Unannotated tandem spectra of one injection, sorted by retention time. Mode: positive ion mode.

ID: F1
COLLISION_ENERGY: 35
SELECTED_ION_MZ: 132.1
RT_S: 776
mass/charge  rel_int [%]
86.2  100
$$$$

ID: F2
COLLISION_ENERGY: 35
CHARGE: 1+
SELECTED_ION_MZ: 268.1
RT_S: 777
mass/charge  rel_int [%]
136.1  100
$$$$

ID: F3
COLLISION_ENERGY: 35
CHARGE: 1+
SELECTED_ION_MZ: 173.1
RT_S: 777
mass/charge  rel_int [%]
69.2  6
74.2  4
86.3  5
95.3  7
99.3  6
101.1  11
104.2  15
113.2  15
114.3  5
116.0  3
127.3  7
130.3  3
132.0  100
141.4  4
143.2  8
145.2  4
155.2  34
156.0  9
$$$$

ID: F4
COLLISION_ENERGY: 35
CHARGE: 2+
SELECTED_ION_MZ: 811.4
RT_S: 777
mass/charge  rel_int [%]
666.0  22
666.7  7
680.1  80
681.0  18
722.7  21
728.0  10
736.6  100
737.4  34
788.2  19
793.5  12
794.3  5
1065.3  9
1066.4  10
1164.6  14
1165.5  21
1166.5  8
1221.6  10
1222.6  12
$$$$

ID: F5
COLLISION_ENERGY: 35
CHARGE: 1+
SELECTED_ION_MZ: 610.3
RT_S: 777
mass/charge  rel_int [%]
174.1  4
195.2  19
224.3  4
236.3  11
365.2  13
366.2  5
368.1  12
369.2  3
397.2  98
398.2  29
434.2  3
436.1  12
437.2  3
448.1  100
449.3  24
577.2  20
578.3  10
592.2  3
$$$$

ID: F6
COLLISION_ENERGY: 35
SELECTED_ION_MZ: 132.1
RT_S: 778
mass/charge  rel_int [%]
86.1  100
$$$$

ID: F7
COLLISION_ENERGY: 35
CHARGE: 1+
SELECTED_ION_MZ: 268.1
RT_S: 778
mass/charge  rel_int [%]
136.1  100
$$$$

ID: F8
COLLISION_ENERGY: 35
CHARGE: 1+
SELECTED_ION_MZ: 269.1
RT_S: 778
mass/charge  rel_int [%]
136.1  100
137.2  6
$$$$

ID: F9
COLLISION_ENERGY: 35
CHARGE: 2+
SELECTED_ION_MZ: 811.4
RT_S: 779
mass/charge  rel_int [%]
308.2  5
666.3  24
680.1  72
680.9  24
722.4  9
723.1  18
727.9  7
736.3  33
737.0  100
788.3  19
793.6  10
994.3  5
995.4  6
1066.4  7
1164.4  15
1165.5  21
1166.5  5
1222.5  11
$$$$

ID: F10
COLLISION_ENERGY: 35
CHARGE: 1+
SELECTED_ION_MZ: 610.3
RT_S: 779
mass/charge  rel_int [%]
174.2  3
195.1  18
224.1  3
236.2  9
365.2  14
366.2  5
368.1  11
369.2  3
397.2  99
398.3  22
434.2  3
436.1  15
437.3  3
448.1  100
449.2  24
577.2  21
578.2  9
592.2  3
$$$$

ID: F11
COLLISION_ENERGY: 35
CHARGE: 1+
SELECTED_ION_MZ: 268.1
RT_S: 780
mass/charge  rel_int [%]
136.1  100
$$$$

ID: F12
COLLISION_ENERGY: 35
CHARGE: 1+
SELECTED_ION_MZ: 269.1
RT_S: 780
mass/charge  rel_int [%]
136.2  100
137.1  7
$$$$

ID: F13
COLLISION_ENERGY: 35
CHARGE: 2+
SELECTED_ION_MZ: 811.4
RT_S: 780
mass/charge  rel_int [%]
666.1  35
666.8  8
680.1  99
680.9  22
722.3  9
723.1  21
727.8  12
736.4  69
737.0  100
737.8  10
788.3  32
793.9  10
1065.4  8
1066.4  13
1164.6  25
1165.5  23
1221.5  9
1222.5  15
$$$$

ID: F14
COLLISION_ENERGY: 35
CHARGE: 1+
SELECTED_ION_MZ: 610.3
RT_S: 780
mass/charge  rel_int [%]
174.2  3
195.1  17
224.1  2
236.1  9
336.2  2
365.2  13
366.3  4
368.2  9
397.2  100
398.3  23
434.2  3
436.1  12
437.3  2
448.2  98
449.2  26
577.2  23
578.3  8
591.2  3
$$$$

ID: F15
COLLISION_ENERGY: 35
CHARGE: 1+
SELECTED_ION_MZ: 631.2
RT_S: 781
mass/charge  rel_int [%]
262.2  7
268.1  90
297.1  19
322.8  15
364.1  100
392.9  12
398.4  7
412.1  23
462.5  8
512.6  7
541.3  10
548.9  30
564.9  26
573.7  14
577.5  30
585.9  14
612.2  33
613.5  18
$$$$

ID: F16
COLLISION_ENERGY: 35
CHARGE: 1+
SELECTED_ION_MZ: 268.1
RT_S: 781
mass/charge  rel_int [%]
136.1  100
$$$$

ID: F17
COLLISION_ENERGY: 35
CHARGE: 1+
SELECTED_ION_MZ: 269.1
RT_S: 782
mass/charge  rel_int [%]
136.1  100
137.1  4
$$$$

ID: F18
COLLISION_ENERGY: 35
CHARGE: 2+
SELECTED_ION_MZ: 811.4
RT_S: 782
mass/charge  rel_int [%]
665.8  9
666.4  23
679.7  33
680.5  58
722.7  16
727.8  8
736.6  100
737.4  26
787.8  8
788.5  15
793.7  8
994.4  6
1065.4  8
1066.4  9
1164.4  15
1165.4  18
1221.5  10
1222.5  10
$$$$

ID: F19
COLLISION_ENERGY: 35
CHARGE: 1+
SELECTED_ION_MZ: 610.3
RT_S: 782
mass/charge  rel_int [%]
174.1  3
195.1  15
236.1  9
365.2  13
366.3  6
368.1  10
369.2  3
380.2  3
397.2  99
398.3  23
434.2  3
435.5  2
436.1  13
448.1  100
449.2  28
577.2  23
578.3  10
592.2  4
$$$$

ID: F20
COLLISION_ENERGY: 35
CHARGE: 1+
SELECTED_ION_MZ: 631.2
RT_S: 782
mass/charge  rel_int [%]
268.1  100
294.3  14
298.2  26
315.7  25
325.1  19
363.9  52
374.2  11
435.9  35
444.2  10
445.3  25
461.0  16
511.6  22
528.3  17
566.4  12
569.7  10
600.2  57
612.9  18
613.5  47
$$$$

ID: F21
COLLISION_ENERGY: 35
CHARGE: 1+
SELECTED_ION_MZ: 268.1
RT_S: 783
mass/charge  rel_int [%]
136.1  100
$$$$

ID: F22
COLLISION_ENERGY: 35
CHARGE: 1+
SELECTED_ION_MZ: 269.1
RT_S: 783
mass/charge  rel_int [%]
136.2  100
137.2  5
$$$$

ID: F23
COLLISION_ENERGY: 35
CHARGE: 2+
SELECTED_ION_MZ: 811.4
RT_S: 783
mass/charge  rel_int [%]
666.1  28
666.9  5
680.1  69
681.0  12
722.3  7
723.0  16
727.6  8
736.3  39
737.0  100
788.1  20
793.1  6
1065.4  11
1066.3  11
1164.4  20
1165.5  22
1166.6  5
1221.6  9
1222.5  10
$$$$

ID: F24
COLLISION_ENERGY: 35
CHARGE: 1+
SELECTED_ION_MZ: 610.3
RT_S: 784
mass/charge  rel_int [%]
174.1  3
195.1  18
236.2  9
336.1  3
365.2  13
366.3  5
368.1  11
369.2  3
397.3  100
398.3  22
434.2  3
436.1  13
437.2  3
448.2  99
449.3  24
577.2  21
578.2  8
592.3  3
$$$$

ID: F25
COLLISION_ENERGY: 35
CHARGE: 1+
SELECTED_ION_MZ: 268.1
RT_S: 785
mass/charge  rel_int [%]
136.1  100
$$$$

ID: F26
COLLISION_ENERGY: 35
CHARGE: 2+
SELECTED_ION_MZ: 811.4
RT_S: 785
mass/charge  rel_int [%]
666.3  28
680.1  61
680.9  17
722.9  21
727.6  4
736.7  100
737.5  25
788.3  16
793.6  7
994.4  4
995.3  5
1065.4  6
1066.5  7
1164.4  12
1165.4  21
1166.6  6
1221.5  6
1222.5  12
$$$$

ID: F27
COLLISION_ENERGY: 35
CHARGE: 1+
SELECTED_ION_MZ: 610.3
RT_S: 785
mass/charge  rel_int [%]
174.2  3
195.1  18
224.3  3
236.2  12
365.2  13
366.3  5
368.2  11
369.1  3
397.2  97
398.3  23
434.1  3
436.1  14
437.3  3
448.2  100
449.2  24
577.2  21
578.3  9
592.2  3
$$$$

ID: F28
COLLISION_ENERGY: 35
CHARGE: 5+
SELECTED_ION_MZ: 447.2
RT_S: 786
mass/charge  rel_int [%]
229.2  22
377.3  8
398.4  14
415.7  8
454.1  17
461.2  56
491.2  11
494.3  11
495.0  99
501.9  100
526.2  11
530.8  10
604.8  9
605.6  13
614.1  54
614.8  69
668.6  11
669.2  8
$$$$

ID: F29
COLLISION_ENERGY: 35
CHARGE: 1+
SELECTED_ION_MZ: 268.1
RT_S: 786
mass/charge  rel_int [%]
136.1  100
$$$$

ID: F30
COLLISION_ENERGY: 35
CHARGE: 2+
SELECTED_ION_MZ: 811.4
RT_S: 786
mass/charge  rel_int [%]
666.1  25
667.0  6
679.8  27
680.5  59
722.6  19
723.5  6
727.9  8
736.6  100
737.4  14
788.1  12
793.1  6
1065.4  9
1066.4  7
1164.4  16
1165.4  20
1166.5  6
1221.4  8
1222.5  11
$$$$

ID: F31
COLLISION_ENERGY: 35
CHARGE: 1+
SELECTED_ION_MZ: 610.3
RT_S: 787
mass/charge  rel_int [%]
174.2  3
195.1  17
224.2  3
236.1  9
336.2  3
365.3  14
366.4  5
368.1  11
369.3  3
397.2  100
398.3  23
434.2  3
436.1  14
448.2  97
449.2  22
577.2  21
578.3  8
592.3  3
$$$$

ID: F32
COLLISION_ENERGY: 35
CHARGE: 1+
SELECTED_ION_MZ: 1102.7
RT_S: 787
mass/charge  rel_int [%]
391.3  7
485.3  21
486.3  21
487.2  6
505.1  8
607.1  15
608.3  11
647.2  24
648.3  35
665.2  74
666.2  100
746.3  6
892.4  15
893.4  9
971.3  9
989.5  11
1044.4  26
1084.6  56
$$$$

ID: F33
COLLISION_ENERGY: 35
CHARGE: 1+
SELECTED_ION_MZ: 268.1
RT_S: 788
mass/charge  rel_int [%]
136.1  100
$$$$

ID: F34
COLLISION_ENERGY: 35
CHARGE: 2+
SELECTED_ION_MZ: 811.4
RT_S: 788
mass/charge  rel_int [%]
665.8  11
666.5  12
680.0  69
680.9  11
722.6  16
727.6  5
736.6  100
737.5  17
787.8  7
788.5  11
793.1  9
1065.4  8
1066.4  7
1164.4  20
1165.5  15
1166.5  5
1221.5  10
1222.5  8
$$$$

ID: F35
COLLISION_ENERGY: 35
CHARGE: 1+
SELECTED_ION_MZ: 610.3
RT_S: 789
mass/charge  rel_int [%]
174.2  3
195.1  17
224.3  3
236.1  9
348.3  3
365.2  13
366.3  5
368.2  10
369.3  3
397.2  92
398.3  22
434.3  3
436.1  12
448.2  100
449.3  24
577.2  22
578.2  9
592.3  2
$$$$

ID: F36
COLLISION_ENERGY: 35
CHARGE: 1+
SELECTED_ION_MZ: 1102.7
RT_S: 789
mass/charge  rel_int [%]
339.1  6
485.3  15
486.4  17
487.3  7
504.2  8
505.2  5
514.5  7
607.4  9
608.3  9
647.2  23
648.2  22
665.2  72
666.3  100
892.4  7
893.3  10
1044.0  15
1044.6  22
1084.5  43
$$$$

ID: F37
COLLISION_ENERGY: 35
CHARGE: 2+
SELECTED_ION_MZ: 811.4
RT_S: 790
mass/charge  rel_int [%]
666.1  22
666.9  4
680.1  77
681.0  11
722.7  20
727.7  6
736.5  100
737.4  18
788.1  17
793.6  11
994.4  5
1065.4  11
1066.4  6
1164.5  21
1165.4  15
1166.4  4
1221.4  10
1222.5  9
$$$$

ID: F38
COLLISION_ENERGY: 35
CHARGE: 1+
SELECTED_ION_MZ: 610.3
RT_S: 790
mass/charge  rel_int [%]
174.2  3
192.2  3
195.2  17
224.3  3
236.1  11
336.1  3
365.2  14
366.3  6
368.2  11
397.2  96
398.3  25
434.2  4
436.1  11
448.2  100
449.3  23
577.2  23
578.3  7
592.3  2
$$$$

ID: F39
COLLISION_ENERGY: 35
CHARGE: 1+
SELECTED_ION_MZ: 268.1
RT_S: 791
mass/charge  rel_int [%]
136.1  100
150.1  4
$$$$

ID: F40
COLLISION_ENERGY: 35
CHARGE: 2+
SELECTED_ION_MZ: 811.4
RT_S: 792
mass/charge  rel_int [%]
666.2  28
680.0  70
680.9  11
722.3  8
722.9  16
736.6  100
737.4  26
787.7  6
788.5  12
793.0  7
793.9  7
1065.4  10
1066.5  8
1164.4  17
1165.5  20
1166.5  6
1221.4  8
1222.5  13
$$$$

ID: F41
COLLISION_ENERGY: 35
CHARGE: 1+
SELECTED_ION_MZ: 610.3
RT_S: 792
mass/charge  rel_int [%]
174.1  3
192.2  2
195.1  16
224.2  3
236.2  9
365.2  13
366.3  5
368.2  11
397.2  93
398.2  22
434.3  3
436.1  13
437.2  3
448.2  100
449.2  19
577.3  21
578.2  7
592.2  3
$$$$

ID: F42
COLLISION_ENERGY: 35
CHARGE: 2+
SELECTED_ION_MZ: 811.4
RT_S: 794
mass/charge  rel_int [%]
666.1  23
666.9  5
679.8  38
680.5  34
722.6  21
723.4  5
727.7  6
736.5  100
737.5  14
788.1  12
794.0  5
994.4  5
1065.4  11
1066.4  7
1164.5  20
1165.5  16
1221.5  10
1222.5  9
$$$$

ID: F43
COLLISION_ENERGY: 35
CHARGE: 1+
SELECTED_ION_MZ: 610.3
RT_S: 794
mass/charge  rel_int [%]
174.2  3
195.2  18
224.3  4
236.2  8
348.2  3
365.2  14
366.3  6
368.2  13
369.1  3
397.2  97
398.2  26
434.2  3
436.0  12
448.2  100
449.3  25
577.3  23
578.2  10
592.2  3
$$$$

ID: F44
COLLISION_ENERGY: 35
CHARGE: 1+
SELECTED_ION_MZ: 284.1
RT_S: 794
mass/charge  rel_int [%]
152.1  100
$$$$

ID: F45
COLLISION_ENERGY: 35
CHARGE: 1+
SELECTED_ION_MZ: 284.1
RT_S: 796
mass/charge  rel_int [%]
152.1  100
$$$$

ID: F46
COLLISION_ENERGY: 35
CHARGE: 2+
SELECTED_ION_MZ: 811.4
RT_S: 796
mass/charge  rel_int [%]
665.8  18
666.5  20
679.8  50
680.4  69
722.3  12
723.0  17
727.6  9
736.2  70
737.0  100
787.8  15
788.5  16
793.1  10
1065.4  15
1066.5  9
1164.4  27
1165.4  23
1221.5  12
1222.5  14
$$$$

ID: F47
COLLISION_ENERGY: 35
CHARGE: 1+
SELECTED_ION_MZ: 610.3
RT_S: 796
mass/charge  rel_int [%]
174.2  3
195.1  17
224.2  3
236.2  9
365.3  13
366.3  5
368.1  11
369.2  3
397.2  100
398.3  24
434.3  3
436.1  14
448.2  100
449.2  24
577.2  23
578.3  9
591.3  3
592.3  3
$$$$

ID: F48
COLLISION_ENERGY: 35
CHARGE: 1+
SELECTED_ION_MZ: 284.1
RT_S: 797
mass/charge  rel_int [%]
152.1  100
$$$$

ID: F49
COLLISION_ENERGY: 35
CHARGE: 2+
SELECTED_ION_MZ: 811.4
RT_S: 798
mass/charge  rel_int [%]
666.1  24
679.7  30
680.4  46
722.6  18
727.7  6
736.5  100
737.4  18
787.7  7
788.5  16
793.1  7
794.0  5
1065.3  9
1066.4  7
1164.4  18
1165.4  16
1166.4  5
1221.4  11
1222.4  8
$$$$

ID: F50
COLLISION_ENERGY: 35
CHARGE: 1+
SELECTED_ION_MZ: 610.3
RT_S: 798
mass/charge  rel_int [%]
174.2  3
195.1  16
196.1  3
224.2  3
236.2  8
365.2  13
366.3  5
368.2  11
369.2  3
397.2  98
398.2  25
434.3  4
436.0  13
448.1  100
449.1  26
577.3  25
578.2  11
592.2  3
$$$$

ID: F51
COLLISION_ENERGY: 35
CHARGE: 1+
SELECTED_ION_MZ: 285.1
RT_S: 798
mass/charge  rel_int [%]
152.1  100
153.1  19
$$$$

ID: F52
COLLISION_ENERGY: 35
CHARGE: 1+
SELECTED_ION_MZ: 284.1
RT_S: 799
mass/charge  rel_int [%]
152.1  100
$$$$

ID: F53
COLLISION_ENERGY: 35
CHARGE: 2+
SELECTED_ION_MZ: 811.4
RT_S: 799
mass/charge  rel_int [%]
665.8  14
666.5  25
679.7  39
680.5  64
722.7  22
723.4  11
727.9  10
736.3  56
737.0  100
788.1  24
793.5  10
1065.3  10
1066.4  9
1164.5  26
1165.5  24
1166.5  10
1221.5  12
1222.4  14
$$$$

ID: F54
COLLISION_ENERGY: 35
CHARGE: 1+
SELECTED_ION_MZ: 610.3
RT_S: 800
mass/charge  rel_int [%]
174.2  4
195.1  15
224.2  2
236.2  7
365.2  11
366.2  5
368.2  10
369.2  3
397.3  100
398.3  22
434.2  3
436.2  11
448.1  97
449.2  21
577.2  22
578.2  8
591.3  3
592.2  3
$$$$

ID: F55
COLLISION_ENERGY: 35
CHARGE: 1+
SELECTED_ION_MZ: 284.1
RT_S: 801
mass/charge  rel_int [%]
152.1  100
$$$$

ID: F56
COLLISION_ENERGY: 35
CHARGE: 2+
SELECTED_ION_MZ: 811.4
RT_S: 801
mass/charge  rel_int [%]
666.0  33
667.0  6
680.1  75
680.9  20
722.3  8
722.9  18
727.6  8
736.2  48
737.0  100
788.0  19
788.9  7
793.5  10
1065.5  12
1066.4  6
1164.5  19
1165.5  22
1221.5  13
1222.5  11
$$$$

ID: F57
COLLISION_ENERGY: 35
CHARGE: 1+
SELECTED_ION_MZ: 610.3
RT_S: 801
mass/charge  rel_int [%]
174.2  3
195.1  18
224.1  3
236.2  9
336.3  2
365.2  13
366.3  4
368.2  10
369.2  3
397.2  95
398.3  23
434.2  3
436.1  14
437.2  3
448.2  100
449.2  22
577.2  22
578.3  8
$$$$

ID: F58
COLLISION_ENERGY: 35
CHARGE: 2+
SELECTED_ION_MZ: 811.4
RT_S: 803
mass/charge  rel_int [%]
665.8  8
666.5  17
680.0  64
680.9  15
722.7  20
728.0  5
736.6  100
737.5  17
788.1  14
788.9  6
793.0  5
1065.4  8
1066.4  7
1164.4  19
1165.4  16
1166.4  6
1221.4  10
1222.5  10
$$$$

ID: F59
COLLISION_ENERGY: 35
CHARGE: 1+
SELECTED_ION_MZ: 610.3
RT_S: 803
mass/charge  rel_int [%]
174.2  3
195.1  18
224.3  3
236.2  11
336.3  3
348.2  3
365.2  15
366.2  4
368.2  12
397.2  98
398.3  25
436.1  13
437.2  4
448.2  100
449.2  26
577.2  22
578.2  11
592.2  4
$$$$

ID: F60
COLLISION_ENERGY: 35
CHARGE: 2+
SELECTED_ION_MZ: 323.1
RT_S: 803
mass/charge  rel_int [%]
130.1  100
250.2  2
258.6  53
275.0  3
276.6  4
285.5  56
291.6  70
314.5  80
339.0  3
387.0  96
388.1  3
396.1  16
412.8  5
441.1  14
498.1  5
516.0  69
517.1  2
570.1  9
$$$$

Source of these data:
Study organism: Spinacia oleracea
Mass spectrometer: LTQ-FT (Thermo Fisher Scientific)
This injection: treatment: UV cut film; cultivar: Kurohaminstarland; organism: Spinacia oleracea
